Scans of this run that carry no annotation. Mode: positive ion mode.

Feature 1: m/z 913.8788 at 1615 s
Peak;mz;Relative intensity
1;341.3841;58
2;627.6703;100
3;841.0359;50
4;896.0488;33
5;897.0407;62

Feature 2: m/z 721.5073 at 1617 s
Peak;mz;Relative intensity
1;184.0228;70
2;339.2918;12
3;364.3885;13
4;365.4003;26
5;366.3235;23
6;382.2861;18
7;397.3679;47
8;420.3679;11
9;437.3005;11
10;439.2907;13
11;465.3433;13
12;469.2909;12
13;485.3736;11
14;580.6971;18
15;633.5522;12
16;660.9205;26
17;661.6395;28
18;663.5011;35
19;691.1196;28
20;702.6755;33
21;703.6671;100
22;704.5928;18

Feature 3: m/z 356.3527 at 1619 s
Peak;mz;Relative intensity
1;105.9577;46
2;112.1474;36
3;269.1820;48
4;296.3647;28
5;328.3877;74
6;337.2556;32
7;339.2277;100

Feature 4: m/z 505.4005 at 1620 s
Peak;mz;Relative intensity
1;182.1060;11
2;216.9522;13
3;252.9726;65
4;267.2378;10
5;308.2610;13
6;329.3170;11
7;363.2922;12
8;378.6812;16
9;417.2533;13
10;420.2239;16
11;423.3725;18
12;429.4359;10
13;437.2125;19
14;445.3161;39
15;447.0952;73
16;448.1454;13
17;458.8617;14
18;469.5209;21
19;487.5699;100
20;488.5183;31
21;496.4083;19
22;497.0538;11

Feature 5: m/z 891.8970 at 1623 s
Peak;mz;Relative intensity
1;268.3004;6
2;338.3062;13
3;341.3531;100
4;605.5991;74
5;891.8981;5

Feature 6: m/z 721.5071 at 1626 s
Peak;mz;Relative intensity
1;184.0666;61
2;266.0413;18
3;338.3873;22
4;351.3810;18
5;365.3183;72
6;366.4006;41
7;397.3008;41
8;437.2787;23
9;465.1751;24
10;551.2343;20
11;597.5176;28
12;636.5074;19
13;639.4023;30
14;661.1214;47
15;661.7512;53
16;663.6389;65
17;675.1855;27
18;677.5574;20
19;678.9084;23
20;702.8290;68
21;703.6680;100
22;704.5694;39

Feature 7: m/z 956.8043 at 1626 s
Peak;mz;Relative intensity
1;478.4037;21
2;496.3974;9
3;615.5623;7
4;616.5060;5
5;617.7076;6
6;618.6499;18
7;619.5964;15
8;657.6336;41
9;658.5958;22
10;672.6494;11
11;673.5831;9
12;674.6341;10
13;699.8330;6
14;700.6639;14
15;718.7307;41
16;773.8651;10
17;896.7436;15
18;910.7281;18
19;936.9016;9
20;937.8710;70
21;938.8987;100
22;939.6528;8

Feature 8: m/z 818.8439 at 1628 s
Peak;mz;Relative intensity
1;268.2833;12
2;549.4691;11
3;551.8148;100
4;605.5833;5

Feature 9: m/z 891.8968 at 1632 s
Peak;mz;Relative intensity
1;268.3004;7
2;338.3061;15
3;341.3530;100
4;605.5990;72
5;891.8967;4

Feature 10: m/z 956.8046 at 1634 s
Peak;mz;Relative intensity
1;478.4517;8
2;496.3748;11
3;504.4115;7
4;615.3070;9
5;616.5071;10
6;617.7823;7
7;618.5695;23
8;619.5723;15
9;657.5804;37
10;658.6570;31
11;674.5858;16
12;692.6567;8
13;718.7087;15
14;746.8010;7
15;773.7747;7
16;896.6387;8
17;897.7457;19
18;910.7552;16
19;937.0225;7
20;937.9186;64
21;938.8588;100
22;939.5782;9

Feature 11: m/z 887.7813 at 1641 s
Peak;mz;Relative intensity
1;104.1045;21
2;109.0572;25
3;133.8280;29
4;142.9750;23
5;183.9378;23
6;184.0738;100
7;203.2452;27
8;227.8647;24
9;247.0721;26
10;262.9258;26
11;268.3009;25
12;270.8622;24
13;337.3231;81
14;405.2779;28
15;417.4624;25
16;551.5603;26
17;563.5534;38
18;601.5712;44
19;616.7452;32
20;772.8373;42
21;810.3541;27
22;827.7173;64

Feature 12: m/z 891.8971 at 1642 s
Peak;mz;Relative intensity
1;268.3001;7
2;338.3058;15
3;341.3528;100
4;605.5986;73

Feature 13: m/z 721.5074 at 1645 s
Peak;mz;Relative intensity
1;184.1607;39
2;364.4143;28
3;454.3412;24
4;468.2270;19
5;472.4813;25
6;497.6052;14
7;505.4335;26
8;551.3805;17
9;580.6649;24
10;597.5336;22
11;631.4721;14
12;636.4070;27
13;639.4114;18
14;645.6741;28
15;660.9030;29
16;661.5706;27
17;666.2809;14
18;678.6648;23
19;684.7979;16
20;702.7953;47
21;703.7521;100
22;704.5250;15

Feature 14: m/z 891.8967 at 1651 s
Peak;mz;Relative intensity
1;268.3005;6
2;338.3062;15
3;341.3532;100
4;605.5994;73

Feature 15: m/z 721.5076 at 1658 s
Peak;mz;Relative intensity
1;184.1962;78
2;184.9220;24
3;314.2045;25
4;320.3664;23
5;375.3938;18
6;409.7697;18
7;437.3643;35
8;441.3353;21
9;443.5407;18
10;561.0447;19
11;567.8315;40
12;605.5614;20
13;636.0098;25
14;639.3182;27
15;660.9636;100
16;661.7709;72
17;662.5906;37
18;663.5377;97
19;664.5645;34
20;702.7870;76
21;703.7328;93
22;704.7250;67

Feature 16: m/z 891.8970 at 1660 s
Peak;mz;Relative intensity
1;268.3003;6
2;338.3058;13
3;341.3528;100
4;605.5986;72
5;891.8979;5

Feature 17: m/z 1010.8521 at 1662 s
Peak;mz;Relative intensity
1;445.4289;5
2;476.4597;4
3;504.4642;27
4;522.4013;12
5;652.5728;5
6;672.7283;5
7;726.4633;5
8;728.8376;12
9;746.7095;100
10;758.4034;5
11;759.5682;8
12;826.0803;4
13;827.7963;12
14;878.4101;7
15;925.0895;5
16;949.7834;7
17;950.8636;42
18;951.8495;32
19;952.6982;14
20;968.0962;6
21;992.1002;18
22;993.0240;30

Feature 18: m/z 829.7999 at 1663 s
Peak;mz;Relative intensity
1;523.4847;51
2;524.1057;71
3;570.3862;100
4;571.2585;68
5;812.6979;13

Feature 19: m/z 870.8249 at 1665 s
Peak;mz;Relative intensity
1;181.1907;7
2;398.3657;7
3;423.3169;11
4;454.4197;6
5;495.4658;11
6;513.4180;11
7;514.5784;23
8;569.5917;14
9;573.0448;21
10;575.6707;16
11;615.4139;5
12;687.5255;20
13;755.0649;9
14;791.5260;13
15;811.1425;32
16;812.5813;100
17;813.2003;8
18;825.5317;25
19;835.0208;18
20;852.7035;51

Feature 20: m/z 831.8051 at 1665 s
Peak;mz;Relative intensity
1;523.5112;9
2;524.5015;24
3;525.4803;20
4;570.6424;34
5;571.6055;100
6;572.5717;99
7;813.8922;5
8;814.8283;8

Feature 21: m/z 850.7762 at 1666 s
Peak;mz;Relative intensity
1;549.5997;37
2;550.5801;100
3;551.5682;64
4;575.6023;19
5;576.6166;42
6;577.6255;45
7;578.6197;47
8;579.6210;38
9;603.6050;7
10;604.6360;24
11;605.6114;19
12;832.7494;19
13;833.8625;25

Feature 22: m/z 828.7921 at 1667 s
Peak;mz;Relative intensity
1;523.5497;15
2;545.5585;13
3;546.5514;5
4;569.8522;100
5;571.5599;20
6;572.5474;8
7;599.5812;16
8;600.5604;6

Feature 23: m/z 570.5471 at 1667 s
Peak;mz;Relative intensity
1;121.0801;5
2;123.0807;5
3;135.0699;9
4;137.0933;4
5;149.0753;8
6;151.1293;5
7;158.1662;4
8;172.1852;4
9;225.2003;48
10;254.3155;28
11;272.3286;100
12;299.2589;13
13;328.3425;13
14;496.5900;11

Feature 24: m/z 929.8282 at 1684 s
Peak;mz;Relative intensity
1;108.0191;15
2;184.0727;43
3;209.8135;16
4;299.7680;20
5;323.9934;20
6;329.2357;15
7;442.4239;15
8;456.6565;18
9;463.2849;16
10;475.5579;27
11;481.2112;16
12;579.5360;77
13;601.5128;50
14;623.5063;34
15;645.4847;100
16;651.5346;47
17;673.5162;83
18;714.4266;17
19;877.8267;16
20;879.4946;17
21;911.6663;35
22;918.3401;17

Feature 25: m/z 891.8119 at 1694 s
Peak;mz;Relative intensity
1;268.2997;7
2;338.3055;15
3;341.3528;100
4;605.5984;79

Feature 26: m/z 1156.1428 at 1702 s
Peak;mz;Relative intensity
1;268.3005;11
2;338.3061;26
3;339.3093;8
4;605.5994;100
5;606.6025;75

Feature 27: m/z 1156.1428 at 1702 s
Peak;mz;Relative intensity
1;338.3782;14
2;605.6697;100
3;606.3067;67
4;1138.2438;8

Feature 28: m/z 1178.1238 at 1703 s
Peak;mz;Relative intensity
1;130.9035;5
2;131.0149;5
3;131.1264;1
4;840.8259;1
5;1160.1141;1
6;1178.1249;100

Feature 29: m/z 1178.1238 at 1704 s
Peak;mz;Relative intensity
1;841.0093;85
2;842.0160;40
3;1160.3212;90
4;1161.3557;100

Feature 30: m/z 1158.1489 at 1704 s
Peak;mz;Relative intensity
1;268.3005;10
2;269.3038;4
3;338.3061;24
4;339.3093;13
5;605.5996;68
6;606.6025;100
7;607.6057;28

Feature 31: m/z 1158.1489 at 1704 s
Peak;mz;Relative intensity
1;338.4086;12
2;339.4016;6
3;605.8699;100
4;606.7186;99
5;607.4604;69
6;1139.2401;13
7;1140.2208;5

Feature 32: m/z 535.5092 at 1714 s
Peak;mz;Relative intensity
1;99.1146;31
2;123.1492;22
3;127.1014;31
4;137.1717;23
5;141.1815;41
6;149.1748;31
7;155.1271;55
8;169.1591;26
9;183.2243;27
10;197.1592;19
11;205.1246;27
12;237.2193;58
13;253.2899;24
14;263.2540;78
15;281.3439;87
16;295.3232;53
17;307.3415;100
18;475.3324;37
19;477.3557;56
20;516.8297;32
21;517.5775;32
22;518.5443;30

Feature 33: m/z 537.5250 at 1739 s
Peak;mz;Relative intensity
1;99.1303;14
2;125.1028;6
3;127.0919;22
4;141.1121;30
5;151.1658;6
6;155.1338;22
7;169.1429;15
8;225.2080;33
9;239.2887;16
10;257.3146;17
11;269.2931;4
12;281.1952;100
13;282.2165;5
14;297.3649;49
15;479.3611;12
16;504.3927;6
17;519.5634;9
18;520.2568;10

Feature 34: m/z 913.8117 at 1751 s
Peak;mz;Relative intensity
1;599.5914;10
2;600.5712;21
3;601.5865;20
4;602.6077;8
5;603.5750;6
6;605.6362;4
7;606.6425;14
8;607.6232;13
9;608.6096;6
10;609.7551;5
11;627.6863;34
12;628.6097;100
13;629.6082;92
14;630.6182;42
15;631.6290;28
16;634.6471;4
17;655.6862;9
18;656.6523;26
19;657.6552;24

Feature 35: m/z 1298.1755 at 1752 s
Peak;mz;Relative intensity
1;946.1519;11
2;964.1167;14
3;994.1446;8
4;1044.9669;16
5;1046.1056;23
6;1063.7551;7
7;1084.1204;8
8;1085.9810;22
9;1087.1752;8
10;1154.9678;7
11;1208.3975;13
12;1209.0043;13
13;1243.3044;7
14;1244.2048;12
15;1254.4562;13
16;1267.2046;25
17;1268.0308;11
18;1269.2875;12
19;1279.1517;100
20;1280.1714;46
21;1281.2168;50
22;1282.2843;16

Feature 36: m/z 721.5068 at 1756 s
Peak;mz;Relative intensity
1;184.0036;38
2;185.1764;33
3;295.2269;32
4;363.3976;27
5;366.2842;47
6;367.3745;29
7;383.3289;30
8;397.4024;32
9;437.1438;31
10;464.5196;34
11;551.5702;40
12;571.3579;27
13;580.7996;36
14;597.6958;62
15;639.2906;53
16;661.5286;90
17;663.6410;100
18;685.6206;35
19;702.8448;75
20;703.8016;78
21;704.8563;32
22;712.7653;27

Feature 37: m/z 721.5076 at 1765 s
Peak;mz;Relative intensity
1;184.1245;46
2;364.3284;17
3;385.4073;21
4;397.4327;30
5;492.4145;19
6;527.5777;31
7;577.3745;26
8;595.4355;30
9;615.5844;16
10;638.1163;16
11;639.1694;18
12;645.6942;17
13;653.2639;34
14;661.0359;29
15;661.6503;45
16;663.5614;26
17;664.6558;16
18;675.2951;19
19;678.3741;16
20;702.8221;100
21;703.5437;32
22;704.5427;19

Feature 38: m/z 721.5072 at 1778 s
Peak;mz;Relative intensity
1;184.1039;99
2;351.2517;21
3;366.3887;20
4;397.3604;38
5;403.2421;24
6;437.2483;26
7;493.5198;16
8;539.7496;18
9;597.7888;20
10;605.4394;18
11;621.4839;19
12;639.2919;30
13;640.0458;19
14;648.2961;19
15;653.2690;37
16;661.2706;72
17;662.4525;17
18;663.4454;88
19;685.7216;19
20;692.6318;16
21;702.9147;100
22;703.6337;85

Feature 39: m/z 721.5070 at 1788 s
Peak;mz;Relative intensity
1;184.0554;86
2;239.3011;15
3;318.0734;16
4;397.3136;36
5;403.4072;14
6;409.2617;22
7;437.3688;31
8;492.4948;15
9;554.6576;23
10;577.3161;17
11;631.6827;20
12;636.7676;16
13;639.3637;26
14;653.2737;22
15;661.3909;100
16;663.4717;40
17;675.4915;29
18;678.6345;26
19;680.0283;21
20;687.9924;17
21;702.7042;28
22;703.6864;70

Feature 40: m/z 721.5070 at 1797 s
Peak;mz;Relative intensity
1;184.1088;100
2;366.4111;27
3;381.3485;23
4;397.3753;82
5;437.7344;24
6;477.2476;18
7;571.2082;23
8;577.4484;17
9;581.0957;28
10;605.5219;38
11;631.6177;24
12;636.2038;27
13;639.2657;60
14;653.0074;27
15;661.0159;57
16;661.7148;68
17;662.8814;38
18;663.6187;52
19;679.8591;18
20;702.7505;47
21;703.7609;46
22;704.5637;37

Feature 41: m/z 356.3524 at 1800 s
Peak;mz;Relative intensity
1;296.3303;29
2;313.0626;42
3;314.2430;100

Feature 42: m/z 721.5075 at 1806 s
Peak;mz;Relative intensity
1;184.1665;45
2;346.1679;17
3;353.2896;23
4;509.8012;16
5;562.5895;18
6;569.6927;15
7;579.1081;18
8;581.0895;15
9;604.5652;15
10;623.6137;20
11;636.6544;32
12;639.3187;52
13;647.6087;27
14;652.5709;16
15;661.5334;79
16;663.7513;26
17;664.6734;19
18;702.8636;41
19;703.7299;100
20;704.4621;26
21;705.2550;29
22;711.9693;17

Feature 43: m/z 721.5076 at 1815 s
Peak;mz;Relative intensity
1;183.9729;33
2;185.1295;40
3;208.1460;29
4;261.1381;30
5;397.3418;74
6;457.2672;25
7;465.1684;29
8;548.4670;24
9;561.4744;24
10;577.2935;31
11;581.1089;23
12;595.3107;29
13;597.5346;64
14;622.6039;38
15;623.3201;29
16;634.8765;28
17;639.1761;56
18;653.2951;35
19;662.9016;30
20;663.5366;67
21;702.8210;55
22;703.7899;100

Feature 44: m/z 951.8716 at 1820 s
Peak;mz;Relative intensity
1;563.6582;1
2;585.6155;2
3;591.6432;1
4;613.6750;1
5;619.7394;1
6;641.6487;2
7;647.6846;7
8;667.7506;1
9;669.6989;14
10;673.7305;2
11;678.7600;1
12;695.7324;6
13;951.8795;100

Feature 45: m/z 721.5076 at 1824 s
Peak;mz;Relative intensity
1;184.1351;65
2;291.2866;29
3;397.4012;54
4;571.3658;21
5;573.4365;24
6;574.4982;31
7;581.3927;29
8;595.4221;21
9;603.3234;43
10;605.4600;21
11;616.5800;22
12;618.5856;18
13;635.8154;35
14;639.2375;70
15;653.2852;46
16;661.5496;100
17;663.5266;86
18;675.4108;29
19;690.6812;18
20;702.6430;67
21;703.6146;80
22;704.6683;26

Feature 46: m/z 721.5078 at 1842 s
Peak;mz;Relative intensity
1;184.0835;42
2;338.3520;18
3;364.4418;30
4;397.3130;30
5;437.2320;16
6;577.8250;18
7;581.2731;40
8;595.3487;16
9;603.4817;18
10;617.4223;16
11;636.2113;38
12;639.2460;59
13;653.2518;23
14;660.7876;27
15;661.6036;75
16;662.9080;20
17;663.5278;100
18;675.2918;51
19;694.1704;21
20;702.6983;46
21;703.8216;74
22;704.6401;18

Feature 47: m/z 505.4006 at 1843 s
Peak;mz;Relative intensity
1;239.1859;13
2;253.0327;24
3;254.9066;29
4;268.9032;32
5;293.2708;19
6;319.3220;13
7;329.3047;18
8;354.9865;24
9;369.3616;16
10;377.2935;10
11;423.1078;27
12;437.1992;19
13;445.2201;94
14;446.1602;19
15;447.3575;75
16;448.1935;23
17;461.2877;16
18;469.4604;11
19;486.4871;21
20;487.4945;100
21;488.2754;34
22;496.7990;33

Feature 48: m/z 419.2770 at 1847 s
Peak;mz;Relative intensity
1;113.1214;6
2;123.1443;5
3;127.0934;15
4;149.0701;16
5;254.9326;61
6;268.9315;100
7;271.3339;6
8;275.1908;38
9;293.2363;11
10;301.1948;14
11;303.1454;10
12;333.8088;5
13;336.3322;19
14;337.1045;25
15;351.0618;16
16;359.2040;20
17;361.1666;19
18;377.3983;6
19;378.2852;7
20;383.4252;7
21;400.3651;32
22;401.4630;30

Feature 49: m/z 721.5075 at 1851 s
Peak;mz;Relative intensity
1;184.0941;24
2;397.3605;81
3;437.3392;38
4;479.3586;28
5;577.6494;19
6;581.4999;16
7;597.6671;25
8;631.3676;23
9;636.1321;24
10;636.8183;19
11;639.2168;100
12;652.3436;22
13;653.0708;22
14;660.8992;43
15;661.6092;56
16;663.3006;52
17;664.1221;19
18;675.4407;32
19;677.8380;18
20;691.6964;21
21;702.9344;59
22;703.7144;65

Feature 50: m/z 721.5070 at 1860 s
Peak;mz;Relative intensity
1;183.9523;21
2;291.2464;19
3;397.3066;43
4;435.2957;25
5;457.3721;18
6;469.2476;23
7;523.3291;19
8;549.4832;18
9;571.3085;47
10;577.9561;19
11;597.4688;25
12;605.3229;21
13;623.5737;28
14;636.6431;27
15;638.8091;100
16;639.4742;50
17;653.1862;29
18;661.1979;37
19;663.4105;83
20;702.7296;40
21;703.5413;55
22;704.7941;18

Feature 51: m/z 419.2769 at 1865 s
Peak;mz;Relative intensity
1;85.0238;13
2;127.0711;12
3;149.0141;13
4;173.1131;6
5;187.0872;6
6;247.1703;7
7;255.0582;60
8;268.9972;100
9;275.0963;15
10;293.2206;13
11;303.1239;5
12;334.2539;10
13;337.2397;28
14;351.0994;9
15;359.2528;22
16;361.1690;17
17;363.3496;6
18;375.2849;7
19;378.1238;10
20;400.3595;23
21;401.4063;40
22;402.3625;6

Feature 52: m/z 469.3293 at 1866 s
Peak;mz;Relative intensity
1;171.0652;6
2;327.2794;7
3;329.1914;100
4;343.1296;5
5;384.1253;4
6;387.1568;16
7;409.2838;6
8;410.4575;10
9;411.2650;13
10;451.3933;6
11;452.3736;5
12;469.3236;78

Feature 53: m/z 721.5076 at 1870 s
Peak;mz;Relative intensity
1;184.0480;54
2;339.4100;37
3;397.4080;37
4;412.7606;27
5;415.0569;35
6;469.2958;44
7;571.1993;44
8;577.0801;43
9;580.7916;33
10;597.5927;39
11;631.3168;30
12;636.5010;24
13;639.1120;84
14;652.7573;29
15;653.8074;33
16;657.4097;26
17;660.7178;43
18;661.3761;78
19;663.5268;93
20;680.1539;28
21;703.6720;100
22;704.4662;49

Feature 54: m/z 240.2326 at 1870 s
Peak;mz;Relative intensity
1;86.0379;43
2;95.0905;7
3;100.1254;55
4;125.1241;16
5;138.0936;4
6;140.8737;5
7;142.1797;4
8;150.1741;15
9;151.0826;5
10;155.1588;18
11;168.1981;16
12;169.1794;24
13;178.8436;16
14;180.0948;100
15;181.1564;38
16;194.1410;12
17;223.2140;32

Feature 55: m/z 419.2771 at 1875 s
Peak;mz;Relative intensity
1;85.1125;7
2;127.1451;24
3;148.9501;17
4;173.0970;6
5;197.0599;8
6;247.1586;7
7;254.9992;88
8;259.1750;9
9;268.9355;100
10;275.0430;17
11;289.2873;7
12;293.0849;17
13;301.2880;7
14;305.1045;8
15;336.2010;19
16;337.0718;47
17;351.0902;12
18;359.2007;7
19;361.0419;27
20;373.1605;7
21;400.4296;12
22;401.2793;22

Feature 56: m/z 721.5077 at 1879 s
Peak;mz;Relative intensity
1;184.0389;61
2;397.3188;56
3;438.1643;21
4;443.0570;18
5;464.2333;27
6;469.2289;19
7;475.5734;41
8;571.1750;29
9;577.5672;21
10;579.2794;18
11;581.2079;18
12;597.4893;18
13;601.6163;18
14;607.0258;27
15;636.3406;20
16;639.3212;96
17;653.2238;92
18;660.9944;100
19;662.1099;24
20;663.4889;54
21;703.3932;86
22;704.3535;23

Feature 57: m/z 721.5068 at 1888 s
Peak;mz;Relative intensity
1;365.3109;20
2;397.2928;32
3;493.3335;34
4;539.4633;41
5;557.4013;29
6;571.1834;25
7;573.5535;23
8;575.5558;22
9;595.3452;22
10;597.5511;46
11;605.0027;20
12;615.2364;20
13;635.3755;25
14;636.3461;37
15;639.2805;90
16;652.6676;25
17;653.3420;67
18;661.0493;75
19;663.5164;100
20;677.7253;27
21;691.2532;23
22;703.4944;62

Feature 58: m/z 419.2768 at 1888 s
Peak;mz;Relative intensity
1;127.1612;20
2;149.1476;22
3;255.0086;74
4;261.0153;6
5;269.0525;100
6;275.0773;26
7;293.0244;9
8;299.7076;5
9;301.3050;7
10;337.3308;6
11;351.0239;7
12;359.1874;16
13;361.2223;24
14;363.2447;5
15;378.4656;10
16;400.3661;12
17;401.3926;29
18;402.4914;7

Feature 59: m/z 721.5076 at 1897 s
Peak;mz;Relative intensity
1;184.0556;58
2;337.1658;23
3;357.2878;25
4;397.3373;68
5;415.1528;31
6;437.4050;49
7;574.3423;23
8;577.6946;40
9;581.0347;59
10;601.5800;24
11;603.2355;22
12;605.0873;22
13;636.5782;46
14;639.0394;91
15;653.3371;68
16;661.3615;88
17;662.4708;36
18;663.4756;50
19;675.3974;33
20;678.5801;23
21;702.9260;35
22;703.6450;100

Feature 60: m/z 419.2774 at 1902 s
Peak;mz;Relative intensity
1;127.0996;17
2;148.9663;16
3;167.0935;10
4;173.1093;10
5;255.0282;48
6;268.9718;100
7;271.1583;5
8;275.1192;23
9;293.2309;4
10;301.2058;6
11;313.2973;5
12;336.4068;13
13;337.1904;21
14;345.1740;6
15;351.0511;7
16;359.2609;24
17;361.1971;14
18;362.0457;4
19;373.2414;4
20;378.1640;12
21;400.4252;14
22;401.3502;20

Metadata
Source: Homo sapiens
Instrument: LTQ Orbitrap Velos
Study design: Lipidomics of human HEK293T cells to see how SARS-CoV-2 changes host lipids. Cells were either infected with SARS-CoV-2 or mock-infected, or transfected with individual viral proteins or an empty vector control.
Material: cells
Strain: HEK293T
Time: 48 h
Title: A global lipid map reveals host dependency factors conserved across SARS-CoV-2 variants
Tags: SARS-CoV-2, coronavirus, COVID-19, lipidomics, triacylglycerol, lipid droplets
